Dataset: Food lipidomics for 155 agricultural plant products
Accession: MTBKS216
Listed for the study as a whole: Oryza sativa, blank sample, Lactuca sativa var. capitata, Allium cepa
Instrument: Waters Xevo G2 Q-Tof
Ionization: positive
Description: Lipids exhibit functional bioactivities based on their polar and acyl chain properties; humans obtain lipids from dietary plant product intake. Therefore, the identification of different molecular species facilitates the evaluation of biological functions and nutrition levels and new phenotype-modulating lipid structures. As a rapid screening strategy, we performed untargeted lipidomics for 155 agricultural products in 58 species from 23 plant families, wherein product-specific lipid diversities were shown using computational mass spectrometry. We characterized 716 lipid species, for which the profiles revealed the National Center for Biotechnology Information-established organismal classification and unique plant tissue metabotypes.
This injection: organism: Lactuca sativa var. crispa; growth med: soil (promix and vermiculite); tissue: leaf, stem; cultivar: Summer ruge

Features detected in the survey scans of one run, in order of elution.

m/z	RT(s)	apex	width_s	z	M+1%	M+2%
714.487	721	7.2e2	3	-	-	-
536.438	721	3.3e2	3	-	-	-
128.106	721	3.6e2	3	-	-	-
183.150	721	5.2e2	2	-	-	-
948.892	722	4.9e2	2	-	-	-
188.960	723	8.4e2	7	-	-	-
691.494	723	4.2e2	2	1	31	-
872.561	723	4.0e2	3	-	-	-
129.104	723	3.9e2	6	-	-	-
1365.273	723	3.2e2	2	-	-	-
139.124	723	4.4e2	3	-	-	-
1366.309	723	4.1e2	2	-	-	-
241.198	723	6.5e2	1	-	-	-
129.099	723	5.1e2	2	-	-	-
714.514	723	9.7e2	3	-	-	-
871.534	723	4.5e2	4	-	-	-
125.110	723	4.1e2	4	-	-	-
170.128	724	1.1e3	1	-	-	-
171.146	724	3.4e2	1	-	-	-
171.134	724	3.5e2	2	-	-	-
279.155	724	3.2e2	8	-	-	-
149.027	724	6.6e2	1	-	-	-
893.519	724	3.6e2	3	-	-	-
690.508	724	1.1e3	3	1	41	-
695.458	725	8.5e2	1	-	-	-
688.490	725	5.5e2	1	-	-	-
209.085	725	5.0e2	2	-	-	-
715.508	725	4.3e2	6	-	-	-
871.558	725	6.2e2	4	1	53	-
338.344	725	3.3e2	4	-	-	-
392.279	725	4.0e2	3	-	-	-
241.204	725	3.7e2	3	-	-	-
948.922	726	3.2e2	3	-	-	-
712.494	726	7.9e2	2	-	-	-
409.372	726	3.5e2	2	-	-	-
523.510	726	3.2e2	1	-	-	-
688.474	726	3.5e2	2	-	-	-
720.470	726	4.8e2	2	-	-	-
183.147	726	4.4e2	2	-	-	-
690.500	727	9.9e2	10	-	-	-
199.173	727	3.6e2	2	-	-	-
688.485	727	3.2e2	3	1	61	-
695.446	727	5.6e2	3	-	-	-
139.120	727	4.2e2	4	-	-	-
153.129	727	3.2e2	2	-	-	-
171.149	728	3.8e2	2	-	-	-
714.504	728	9.7e2	8	-	-	-
170.131	728	1.0e3	13	-	-	-
149.024	728	7.6e2	10	-	-	-
241.201	728	6.5e2	2	-	-	-
409.383	728	5.0e2	3	-	-	-
691.503	728	3.6e2	2	-	-	-
139.125	728	4.2e2	1	-	-	-
450.345	728	4.0e2	2	-	-	-
147.931	729	1.0e3	2	-	-	-
391.282	729	1.5e3	12	-	-	-
170.128	729	7.5e2	2	-	-	-
575.515	729	5.0e2	1	-	-	-
758.563	729	4.6e2	4	-	-	-
948.898	729	4.0e2	3	-	-	-
392.285	730	4.3e2	3	-	-	-
893.520	730	3.5e2	2	-	-	-
713.478	730	5.4e2	2	-	-	-
279.160	730	3.4e2	4	-	-	-
207.159	730	3.3e2	2	-	-	-
118.084	730	3.5e2	2	-	-	-
392.279	731	3.7e2	2	-	-	-
188.958	731	1.1e3	5	-	-	-
169.131	731	6.3e2	3	-	-	-
697.464	731	5.1e2	2	-	-	-
688.486	731	3.9e2	3	-	-	-
714.493	732	1.3e3	1	-	-	-
695.453	732	7.4e2	2	-	-	-
575.496	732	5.1e2	2	-	-	-
599.503	732	3.2e2	2	-	-	-
690.501	732	1.1e3	3	-	-	-
536.425	733	3.6e2	2	-	-	-
716.511	733	3.6e2	2	-	-	-
118.087	733	3.9e2	3	-	-	-
171.152	734	3.7e2	5	-	-	-
714.491	734	7.7e2	1	-	-	-
392.285	734	4.5e2	3	-	-	-
125.108	735	4.0e2	2	-	-	-
716.518	735	3.4e2	3	-	-	-
712.481	736	8.3e2	5	-	-	-
147.933	736	9.7e2	8	-	-	-
391.282	736	1.5e3	10	-	-	-
279.160	736	4.2e2	2	-	-	-
391.295	737	7.9e2	2	-	-	-
139.123	737	7.8e2	2	-	-	-
170.136	737	5.0e2	3	-	-	-
893.550	737	4.9e2	1	-	-	-
673.470	737	4.3e2	1	-	-	-
758.570	737	6.4e2	3	-	-	-
169.137	737	5.1e2	1	-	-	-
129.103	737	4.2e2	2	-	-	-
151.121	737	3.8e2	1	-	-	-
183.150	738	4.4e2	2	-	-	-
697.470	738	3.1e2	2	-	-	-
713.501	738	3.7e2	2	-	-	-
149.025	738	9.9e2	5	-	-	-
167.038	738	3.7e2	2	-	-	-
871.571	738	7.8e2	4	1	50	-
188.959	739	9.9e2	9	-	-	-
715.503	739	8.2e2	1	-	-	-
392.291	740	3.9e2	4	-	-	-
167.036	740	6.0e2	5	-	-	-
190.960	740	8.8e2	14	-	-	-
129.103	740	6.0e2	2	-	-	-
241.207	740	3.5e2	3	-	-	-
690.500	741	1.1e3	3	-	-	-
129.106	741	4.0e2	2	-	-	-
279.155	741	3.7e2	3	-	-	-
714.502	741	1.1e3	5	-	-	-
713.488	741	3.3e2	3	-	-	-
695.466	742	4.5e2	6	1	61	-
169.139	742	3.7e2	2	-	-	-
171.150	742	3.3e2	3	-	-	-
170.130	743	1.2e3	5	-	-	-
712.482	743	7.8e2	3	-	-	-
716.508	743	3.5e2	2	-	-	-
715.507	743	3.5e2	1	-	-	-
139.125	743	3.2e2	3	-	-	-
872.573	743	5.0e2	3	-	-	-
575.506	743	3.3e2	7	-	-	-
183.153	744	3.3e2	3	-	-	-
169.127	744	6.0e2	3	-	-	-
207.162	744	3.2e2	6	-	-	-
241.203	745	3.7e2	1	-	-	-
717.430	745	3.4e2	2	-	-	-
712.471	745	3.6e2	3	-	-	-
190.956	745	7.7e2	5	-	-	-
170.131	746	8.6e2	3	-	-	-
139.125	746	3.4e2	2	-	-	-
171.152	746	5.5e2	1	-	-	-
691.496	746	4.5e2	2	-	-	-
872.550	747	3.6e2	3	-	-	-
169.131	747	5.4e2	2	-	-	-
279.158	747	3.3e2	4	-	-	-
149.021	747	5.5e2	3	-	-	-
241.205	748	3.6e2	4	-	-	-
688.494	748	3.2e2	3	-	-	-
575.504	748	5.2e2	3	-	-	-
199.172	748	3.8e2	2	-	-	-
758.555	749	3.3e2	2	-	-	-
118.087	749	3.2e2	2	-	-	-
209.080	749	4.0e2	2	-	-	-
712.486	749	7.1e2	4	-	-	-
714.490	749	5.8e2	2	-	-	-
717.446	749	4.2e2	1	-	-	-
893.526	749	3.8e2	4	-	-	-
139.127	749	3.1e2	1	-	-	-
128.107	749	3.2e2	2	-	-	-
147.933	750	1.2e3	9	-	-	-
183.150	750	4.5e2	3	-	-	-
392.278	750	3.3e2	3	-	-	-
392.285	750	6.9e2	3	-	-	-
691.506	750	4.5e2	2	-	-	-
125.109	750	4.1e2	1	-	-	-
169.136	750	6.0e2	10	-	-	-
129.105	751	4.3e2	2	-	-	-
207.158	751	3.8e2	4	-	-	-
383.363	751	5.0e2	2	-	-	-
893.542	751	4.0e2	3	-	-	-
170.129	752	8.6e2	5	-	-	-
241.202	752	3.8e2	2	-	-	-
188.959	752	1.1e3	17	-	-	-
871.582	752	5.1e2	3	-	-	-
209.088	752	4.1e2	2	-	-	-
1183.998	752	4.0e2	2	-	-	-
714.502	752	9.4e2	3	-	-	-
871.561	752	6.4e2	4	-	-	-
149.022	752	6.0e2	4	-	-	-
695.451	752	3.7e2	2	-	-	-
139.126	752	3.3e2	6	-	-	-
758.564	753	3.7e2	3	-	-	-
759.573	753	3.2e2	3	-	-	-
695.462	753	4.7e2	3	-	-	-
697.487	754	3.5e2	3	-	-	-
716.519	754	3.8e2	2	-	-	-
690.492	754	1.2e3	5	1	37	-
719.444	756	3.7e2	2	-	-	-
575.506	756	3.4e2	2	1	27	-
695.469	756	5.1e2	1	-	-	-
171.149	756	4.1e2	3	-	-	-
758.570	756	3.4e2	6	-	-	-
715.518	756	4.4e2	3	-	-	-
575.480	756	4.1e2	3	-	-	-
712.495	756	7.8e2	4	-	-	-
697.471	757	3.6e2	2	-	-	-
149.028	757	3.9e2	2	-	-	-
697.441	757	4.3e2	2	-	-	-
713.499	757	4.2e2	3	-	-	-
719.462	757	4.2e2	2	-	-	-
129.099	757	3.9e2	1	-	-	-
691.522	757	3.7e2	4	-	-	-
391.283	758	1.2e3	7	-	-	-
392.281	758	4.5e2	2	-	-	-
715.489	758	5.7e2	2	-	-	-
695.455	758	5.1e2	2	1	34	-
139.052	758	4.1e2	2	-	-	-
575.494	758	3.1e2	3	-	-	-
139.123	758	5.1e2	3	-	-	-
413.258	758	3.1e2	2	-	-	-
169.137	759	5.3e2	3	-	-	-
695.464	759	4.2e2	2	-	-	-
129.105	759	3.2e2	7	-	-	-
170.129	759	9.7e2	6	-	-	-
715.506	759	5.1e2	3	-	-	-
688.494	759	4.8e2	5	-	-	-
241.203	759	3.6e2	4	-	-	-
718.453	759	3.4e2	2	-	-	-
190.959	760	8.4e2	8	-	-	-
167.035	760	4.0e2	2	-	-	-
170.132	760	7.9e2	3	-	-	-
149.024	760	5.4e2	1	-	-	-
114.089	760	3.3e2	1	-	-	-
716.509	760	4.2e2	1	-	-	-
711.485	761	3.5e2	1	-	-	-
171.151	761	3.7e2	3	-	-	-
169.132	761	4.2e2	4	-	-	-
199.170	761	3.5e2	2	-	-	-
673.470	761	3.9e2	2	-	-	-
391.278	762	9.2e2	3	-	-	-
697.469	762	3.6e2	4	-	-	-
714.503	762	1.4e3	7	-	-	-
149.023	762	5.3e2	2	-	-	-
169.137	762	4.0e2	1	-	-	-
719.441	762	3.5e2	4	-	-	-
693.441	762	3.4e2	2	-	-	-
695.458	763	8.0e2	2	-	-	-
713.509	763	3.3e2	3	-	-	-
391.286	764	8.1e2	3	-	-	-
688.485	764	5.6e2	4	-	-	-
171.147	764	3.8e2	3	-	-	-
149.027	764	3.8e2	2	-	-	-
695.434	764	6.6e2	3	-	-	-
713.470	764	4.0e2	2	-	-	-
716.521	765	4.5e2	3	-	-	-
575.500	765	7.8e2	1	-	-	-
697.471	766	7.8e2	2	-	-	-
688.507	766	5.0e2	2	-	-	-
696.468	766	4.7e2	3	-	-	-
391.279	767	5.2e2	2	-	-	-
170.130	767	9.4e2	8	-	-	-
171.152	767	4.8e2	3	-	-	-
688.491	767	7.4e2	1	-	-	-
713.486	768	6.1e2	4	-	-	-
691.512	768	7.5e2	1	1	47	-
715.510	768	8.9e2	4	-	-	-
712.487	769	1.3e3	10	-	-	-
149.932	769	1.0e3	4	-	-	-
188.963	769	7.8e2	2	-	-	-
710.471	770	4.4e2	4	-	-	-
710.452	770	3.8e2	3	-	-	-
151.122	770	3.5e2	2	-	-	-
695.470	771	3.3e2	3	-	-	-
188.959	771	7.7e2	2	-	-	-
713.496	771	5.6e2	3	-	-	-
241.204	771	3.4e2	3	-	-	-
190.957	772	8.8e2	12	-	-	-
169.137	773	3.2e2	2	-	-	-
139.126	773	4.2e2	1	-	-	-
711.460	773	3.6e2	2	-	-	-
712.491	773	9.7e2	2	-	-	-
391.283	773	3.9e2	2	-	-	-
147.932	774	1.2e3	5	-	-	-
691.509	774	5.0e2	8	-	-	-
710.461	774	3.5e2	3	-	-	-
716.514	774	5.0e2	2	-	-	-
118.085	775	3.5e2	4	-	-	-
149.934	775	1.0e3	2	-	-	-
200.062	775	4.7e2	4	-	-	-
1276.040	775	4.1e2	3	-	-	-
712.481	776	7.7e2	7	-	-	-
575.505	776	3.2e2	3	-	-	-
690.507	776	9.2e2	3	-	-	-
188.959	776	8.6e2	5	-	-	-
1275.696	776	4.9e2	2	-	-	-
144.986	776	3.4e2	3	-	-	-
715.506	778	4.5e2	2	-	-	-
200.052	778	6.6e2	1	-	-	-
1275.370	778	3.6e2	2	-	-	-
149.931	778	1.0e3	10	-	-	-
170.128	778	6.2e2	6	-	-	-
171.147	779	4.5e2	4	-	-	-
167.008	779	4.1e2	1	-	-	-
200.062	779	3.6e2	1	-	-	-
712.499	780	5.2e2	2	-	-	-
170.131	780	3.7e2	1	-	-	-
188.959	780	7.0e2	4	-	-	-
188.955	780	6.8e2	9	-	-	-
1275.387	780	3.3e2	2	3	218	-
714.512	780	7.5e2	4	-	-	-
181.029	780	3.7e2	2	-	-	-
1276.387	781	3.1e2	2	-	-	-
1276.053	781	5.4e2	5	-	-	-
690.477	781	4.7e2	2	-	-	-
1276.704	782	6.0e2	1	-	-	-
1275.737	782	5.7e2	1	-	-	-
691.499	782	4.3e2	1	1	62	-
1276.028	783	4.2e2	3	-	-	-
712.493	783	4.1e2	2	-	-	-
190.958	784	7.5e2	2	-	-	-
146.977	784	4.7e2	3	-	-	-
170.123	784	6.6e2	2	-	-	-
1276.407	784	4.8e2	3	-	-	-
186.037	784	3.3e2	2	-	-	-
690.496	785	4.3e2	3	-	-	-
1275.690	785	4.5e2	3	-	-	-
712.478	785	4.0e2	2	-	-	-
186.044	786	4.5e2	3	-	-	-
1276.368	786	3.4e2	1	-	-	-
200.060	786	4.8e2	2	-	-	-
129.100	788	3.7e2	1	-	-	-
170.125	788	4.2e2	3	-	-	-
147.927	788	6.6e2	4	-	-	-
167.007	788	4.1e2	1	-	-	-
125.981	788	3.5e2	2	-	-	-
712.482	789	3.2e2	3	1	53	-
171.146	790	3.1e2	2	-	-	-
190.959	790	4.9e2	2	-	-	-
196.999	790	4.1e2	2	-	-	-
170.121	791	3.3e2	2	-	-	-
155.974	792	3.2e2	3	-	-	-
170.126	793	5.1e2	1	-	-	-
714.507	794	3.2e2	3	-	-	-
170.131	795	5.1e2	3	-	-	-
103.956	796	6.4e2	2	-	-	-
182.982	796	3.5e2	1	-	-	-
103.952	798	5.0e2	1	-	-	-
190.955	798	8.9e2	9	-	-	-
149.929	798	8.8e2	10	-	-	-
197.002	800	3.6e2	3	-	-	-
118.087	800	3.5e2	1	-	-	-
155.972	800	3.5e2	4	-	-	-
105.953	800	3.5e2	2	-	-	-
118.088	802	3.1e2	2	-	-	-
170.130	803	4.9e2	2	-	-	-
196.997	805	3.2e2	2	-	-	-
171.144	806	3.8e2	1	-	-	-
188.957	806	9.0e2	5	-	-	-
190.958	806	5.9e2	7	-	-	-
215.022	807	3.2e2	1	-	-	-
170.126	807	5.0e2	2	-	-	-
171.153	808	3.2e2	1	-	-	-
103.955	809	5.4e2	4	-	-	-
170.123	810	7.4e2	1	-	-	-
177.059	810	3.2e2	2	-	-	-
190.959	810	5.2e2	5	-	-	-
118.088	810	4.5e2	2	-	-	-
188.959	811	8.7e2	2	-	-	-
170.130	811	6.7e2	3	-	-	-
171.145	812	5.8e2	2	-	-	-
149.929	813	1.1e3	3	-	-	-
147.927	814	8.5e2	1	-	-	-
170.133	815	3.5e2	2	-	-	-
198.999	816	3.4e2	2	-	-	-
171.149	816	4.9e2	3	-	-	-
105.950	816	3.2e2	2	-	-	-
149.932	817	6.3e2	2	-	-	-
146.985	817	6.0e2	2	-	-	-
190.956	818	8.5e2	4	-	-	-
170.128	818	4.6e2	4	-	-	-
188.960	819	6.1e2	3	-	-	-
149.934	819	6.3e2	3	-	-	-
170.133	823	3.5e2	3	-	-	-
171.151	825	3.2e2	2	-	-	-
139.041	827	3.7e2	1	-	-	-
171.146	827	3.3e2	2	-	-	-
190.955	827	5.9e2	4	-	-	-
170.123	828	5.0e2	2	-	-	-
103.957	828	5.3e2	1	-	-	-
188.951	830	7.1e2	2	-	-	-
103.955	832	4.5e2	2	-	-	-
182.982	832	3.7e2	2	-	-	-
170.127	832	5.0e2	3	-	-	-
149.930	833	8.6e2	6	-	-	-
196.996	833	5.8e2	2	-	-	-
190.955	834	7.7e2	2	-	-	-
188.958	834	9.4e2	5	-	-	-
147.931	834	1.1e3	9	-	-	-
171.141	834	4.3e2	1	-	-	-
171.148	835	3.4e2	3	-	-	-
170.129	836	5.6e2	2	-	-	-
197.001	836	3.7e2	6	-	-	-
103.954	838	4.1e2	1	-	-	-
177.052	838	3.2e2	1	-	-	-
146.971	839	3.2e2	2	-	-	-
170.128	839	6.5e2	2	-	-	-
190.958	839	6.2e2	9	-	-	-
149.930	840	8.9e2	4	-	-	-
169.083	840	3.1e2	1	-	-	-
118.085	841	3.9e2	3	-	-	-
129.102	841	3.1e2	3	-	-	-
129.095	841	3.9e2	2	-	-	-
170.131	843	3.9e2	1	-	-	-
196.996	843	5.2e2	2	-	-	-
147.931	845	1.1e3	11	-	-	-
149.931	846	1.0e3	5	-	-	-
